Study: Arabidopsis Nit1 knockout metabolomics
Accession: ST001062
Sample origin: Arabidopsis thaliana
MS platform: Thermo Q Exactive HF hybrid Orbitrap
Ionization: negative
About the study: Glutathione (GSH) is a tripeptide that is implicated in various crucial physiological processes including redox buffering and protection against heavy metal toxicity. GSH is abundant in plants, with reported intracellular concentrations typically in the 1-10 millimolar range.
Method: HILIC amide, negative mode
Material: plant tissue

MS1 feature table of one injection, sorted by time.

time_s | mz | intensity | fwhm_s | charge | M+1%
459 | 376.038 | 4.3e5 | 5 | - | -
459 | 361.068 | 3.9e5 | 2 | - | -
459 | 116.006 | 3.9e5 | 3 | - | -
459 | 403.146 | 3.8e5 | 4 | - | -
459 | 219.051 | 3.8e5 | 3 | - | -
459 | 210.070 | 3.5e5 | 6 | - | -
459 | 173.056 | 3.5e5 | 2 | - | -
459 | 301.060 | 3.1e5 | 3 | - | -
459 | 144.066 | 3.1e5 | 2 | - | -
459 | 277.054 | 3.1e5 | 3 | - | -
459 | 213.013 | 3.1e5 | 2 | - | -
459 | 193.053 | 3.0e5 | 3 | - | -
459 | 237.062 | 3.0e5 | 3 | - | -
459 | 426.163 | 2.9e5 | 2 | - | -
459 | 102.018 | 2.9e5 | 3 | - | -
459 | 202.018 | 2.8e5 | 4 | - | -
459 | 89.039 | 2.5e5 | 5 | - | -
459 | 383.066 | 2.4e5 | 2 | - | -
460 | 215.032 | 2.2e6 | 3 | 1 | 4
460 | 147.029 | 1.9e6 | 8 | - | -
460 | 338.110 | 1.3e6 | 3 | 1 | 15
460 | 72.992 | 1.1e6 | 4 | - | -
460 | 295.067 | 1.0e6 | 3 | - | -
460 | 253.057 | 8.7e5 | 3 | - | -
460 | 447.172 | 7.3e5 | 3 | 1 | 30
460 | 360.114 | 6.2e5 | 2 | - | -
460 | 120.995 | 5.5e5 | 5 | - | -
460 | 126.019 | 3.5e5 | 2 | - | -
460 | 325.078 | 3.2e5 | 4 | - | -
460 | 365.086 | 2.9e5 | 2 | - | -
460 | 185.021 | 3.2e6 | 3 | 1 | 3
461 | 315.094 | 2.4e6 | 3 | 1 | 9
461 | 131.034 | 1.8e6 | 3 | - | -
461 | 255.072 | 3.3e5 | 6 | - | -
461 | 234.023 | 1.8e6 | 4 | 1 | 9
461 | 177.040 | 1.7e6 | 4 | 1 | 7
461 | 245.043 | 1.6e6 | 2 | - | -
461 | 162.040 | 1.6e6 | 2 | - | -
461 | 389.131 | 9.3e5 | 2 | - | -
461 | 373.136 | 8.2e5 | 3 | - | -
